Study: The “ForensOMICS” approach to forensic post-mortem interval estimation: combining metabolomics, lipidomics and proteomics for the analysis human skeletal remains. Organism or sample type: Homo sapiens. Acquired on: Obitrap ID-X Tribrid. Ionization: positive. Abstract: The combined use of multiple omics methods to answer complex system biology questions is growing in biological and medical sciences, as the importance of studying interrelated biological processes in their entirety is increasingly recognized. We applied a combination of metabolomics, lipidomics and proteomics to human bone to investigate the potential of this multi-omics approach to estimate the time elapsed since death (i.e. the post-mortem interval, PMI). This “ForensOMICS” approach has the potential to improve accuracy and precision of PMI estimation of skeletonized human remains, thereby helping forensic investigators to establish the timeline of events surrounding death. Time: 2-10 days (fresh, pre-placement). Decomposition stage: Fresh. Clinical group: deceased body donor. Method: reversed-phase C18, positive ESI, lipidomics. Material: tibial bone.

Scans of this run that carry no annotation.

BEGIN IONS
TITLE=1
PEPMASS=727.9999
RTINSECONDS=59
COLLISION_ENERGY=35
89.060 100
110.906 79
130.917 64
146.961 78
339.846 77
362.997 74
503.085 73
714.958 83
END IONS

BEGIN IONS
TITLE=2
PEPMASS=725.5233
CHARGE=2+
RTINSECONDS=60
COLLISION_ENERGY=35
133.086 70
173.455 100
173.465 94
177.113 34
218.500 14
221.140 18
256.802 16
300.658 16
310.980 15
364.416 15
621.280 18
693.288 17
727.027 22
945.026 17
END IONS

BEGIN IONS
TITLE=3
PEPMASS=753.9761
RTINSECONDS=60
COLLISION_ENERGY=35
87.044 41
89.060 85
90.061 46
133.086 100
219.051 100
END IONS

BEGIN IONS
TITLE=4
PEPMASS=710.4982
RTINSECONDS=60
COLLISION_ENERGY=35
87.045 70
89.061 100
116.874 31
133.087 35
160.124 29
188.942 28
221.140 33
240.959 30
295.962 31
332.949 33
335.772 28
END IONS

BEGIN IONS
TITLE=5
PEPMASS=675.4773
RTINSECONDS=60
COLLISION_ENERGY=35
89.060 100
98.935 81
318.048 76
329.716 92
387.942 73
426.723 71
444.156 84
END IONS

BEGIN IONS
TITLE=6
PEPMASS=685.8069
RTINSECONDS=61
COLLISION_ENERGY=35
89.060 100
130.964 37
133.086 86
195.159 38
215.259 37
255.710 41
328.059 36
369.234 42
396.386 45
407.966 43
508.742 45
END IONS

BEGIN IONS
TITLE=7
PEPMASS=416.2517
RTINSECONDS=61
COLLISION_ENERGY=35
71.066 43
73.028 57
84.037 57
89.060 100
208.816 57
END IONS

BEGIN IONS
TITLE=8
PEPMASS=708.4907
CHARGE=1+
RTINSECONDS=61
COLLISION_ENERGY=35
89.060 14
133.087 16
227.203 20
286.815 11
327.080 21
383.145 26
439.208 48
495.272 66
512.620 11
551.334 34
607.397 38
663.461 80
691.472 20
708.501 100
END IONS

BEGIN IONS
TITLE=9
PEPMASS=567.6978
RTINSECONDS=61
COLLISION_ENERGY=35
105.993 72
133.086 100
260.903 84
291.866 69
END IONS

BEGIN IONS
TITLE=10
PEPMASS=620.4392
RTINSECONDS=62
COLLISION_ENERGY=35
81.879 10
89.060 22
121.065 10
130.921 8
133.086 25
158.836 8
177.143 8
233.190 19
277.218 15
454.519 9
494.951 9
603.411 29
620.442 100
END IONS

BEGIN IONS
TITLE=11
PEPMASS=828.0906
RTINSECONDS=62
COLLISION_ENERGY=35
89.060 54
118.916 60
132.993 64
169.170 68
224.832 81
247.909 79
368.111 79
564.244 93
650.914 100
END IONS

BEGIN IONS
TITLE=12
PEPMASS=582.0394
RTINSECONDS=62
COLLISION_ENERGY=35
133.086 100
231.899 77
370.006 71
422.978 80
END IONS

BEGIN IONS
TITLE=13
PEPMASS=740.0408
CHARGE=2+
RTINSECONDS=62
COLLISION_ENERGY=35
130.987 8
133.086 10
169.318 9
173.462 100
194.875 9
198.269 10
218.969 9
237.232 10
239.398 10
934.592 12
1223.900 12
1376.689 11
1433.026 14
1434.006 33
END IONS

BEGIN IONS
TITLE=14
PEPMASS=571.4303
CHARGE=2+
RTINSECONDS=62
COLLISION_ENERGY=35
119.608 14
133.086 100
138.855 16
164.921 16
173.456 89
173.466 59
177.112 32
261.656 19
368.820 22
372.233 37
390.816 20
396.190 22
541.666 20
555.438 40
END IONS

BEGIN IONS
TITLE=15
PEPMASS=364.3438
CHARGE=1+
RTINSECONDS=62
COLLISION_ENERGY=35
80.085 70
97.917 71
123.051 75
151.097 100
164.920 84
224.126 74
327.185 83
END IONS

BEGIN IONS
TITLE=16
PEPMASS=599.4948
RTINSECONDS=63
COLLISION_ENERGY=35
84.976 31
87.932 35
89.060 100
91.953 35
133.086 76
177.112 40
185.922 44
250.862 41
309.979 40
381.228 38
460.141 35
551.692 37
594.860 39
599.495 97
END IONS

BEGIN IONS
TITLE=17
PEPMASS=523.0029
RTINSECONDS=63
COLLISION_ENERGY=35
89.060 100
96.090 61
99.889 61
133.086 59
198.964 59
291.919 60
395.738 67
425.135 59
440.435 60
END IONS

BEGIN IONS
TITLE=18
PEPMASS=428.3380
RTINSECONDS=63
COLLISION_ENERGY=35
66.891 90
71.887 79
79.092 71
117.862 76
131.071 84
164.921 95
179.134 76
198.993 100
234.012 76
341.861 78
END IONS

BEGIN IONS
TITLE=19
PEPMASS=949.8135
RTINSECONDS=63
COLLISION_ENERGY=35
120.144 29
133.086 100
162.934 35
177.976 38
185.822 37
278.894 42
287.735 36
340.383 54
583.508 46
END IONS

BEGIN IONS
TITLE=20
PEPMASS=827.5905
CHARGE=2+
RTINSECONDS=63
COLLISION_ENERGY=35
164.675 7
173.458 100
173.468 13
294.275 8
360.848 9
421.304 7
540.447 8
562.169 7
639.249 8
694.279 9
773.529 8
777.913 8
958.761 10
1526.359 8
END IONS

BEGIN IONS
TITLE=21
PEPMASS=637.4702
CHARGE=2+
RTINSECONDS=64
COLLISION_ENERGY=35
133.086 16
154.161 10
173.457 100
173.466 20
195.967 10
203.250 12
257.239 10
513.009 12
583.518 11
596.101 11
603.403 14
607.829 11
610.668 11
717.396 10
END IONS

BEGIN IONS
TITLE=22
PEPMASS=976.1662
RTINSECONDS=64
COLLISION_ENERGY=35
129.919 69
133.086 69
240.071 87
252.237 74
293.000 94
554.940 89
573.354 96
574.966 91
760.417 100
960.538 90
END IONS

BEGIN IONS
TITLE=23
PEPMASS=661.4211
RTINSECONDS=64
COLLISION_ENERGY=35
87.044 33
89.060 100
104.052 34
120.043 34
133.086 99
152.078 31
182.923 33
205.012 36
216.103 41
323.119 47
323.830 34
622.468 42
END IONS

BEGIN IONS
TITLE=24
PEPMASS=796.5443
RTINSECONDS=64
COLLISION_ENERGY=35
87.118 11
105.058 19
127.150 18
128.971 19
133.086 20
154.883 24
227.201 97
376.976 24
603.004 28
709.864 25
737.199 26
796.544 100
END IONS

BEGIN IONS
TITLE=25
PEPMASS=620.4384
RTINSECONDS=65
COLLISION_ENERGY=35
87.044 10
89.060 33
121.065 13
133.086 35
233.191 15
277.216 27
292.997 12
326.327 13
443.226 13
603.411 41
620.443 100
END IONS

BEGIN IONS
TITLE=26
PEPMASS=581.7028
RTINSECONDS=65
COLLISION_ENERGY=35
89.060 100
133.086 57
193.078 26
221.930 34
282.686 30
285.334 28
325.258 32
343.233 33
353.220 31
356.039 32
429.848 29
528.332 31
END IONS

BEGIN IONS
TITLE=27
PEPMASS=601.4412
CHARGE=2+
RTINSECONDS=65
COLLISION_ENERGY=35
133.086 38
134.089 12
173.458 100
177.112 20
263.816 9
287.657 10
306.604 10
393.769 9
408.822 10
472.123 10
593.928 15
641.950 9
879.797 11
951.554 10
END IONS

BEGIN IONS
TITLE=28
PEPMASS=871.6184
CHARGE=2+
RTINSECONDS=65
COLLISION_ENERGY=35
148.720 6
173.454 24
173.463 100
202.081 8
207.655 6
225.144 6
231.893 7
240.313 9
244.972 7
250.419 7
254.627 7
661.454 10
968.143 8
1195.154 8
END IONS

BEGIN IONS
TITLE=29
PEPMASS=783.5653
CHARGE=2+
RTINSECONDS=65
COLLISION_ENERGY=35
133.086 31
146.258 18
154.368 18
172.279 17
173.456 100
173.465 43
608.724 24
690.945 27
753.197 28
858.156 26
1521.058 27
END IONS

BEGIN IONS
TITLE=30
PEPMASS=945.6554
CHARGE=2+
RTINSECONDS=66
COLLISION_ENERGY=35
159.280 27
173.456 100
173.465 86
347.945 25
358.370 26
406.392 29
459.704 30
695.248 34
755.810 27
1070.539 31
1078.145 30
1190.208 32
1540.958 28
1557.369 35
END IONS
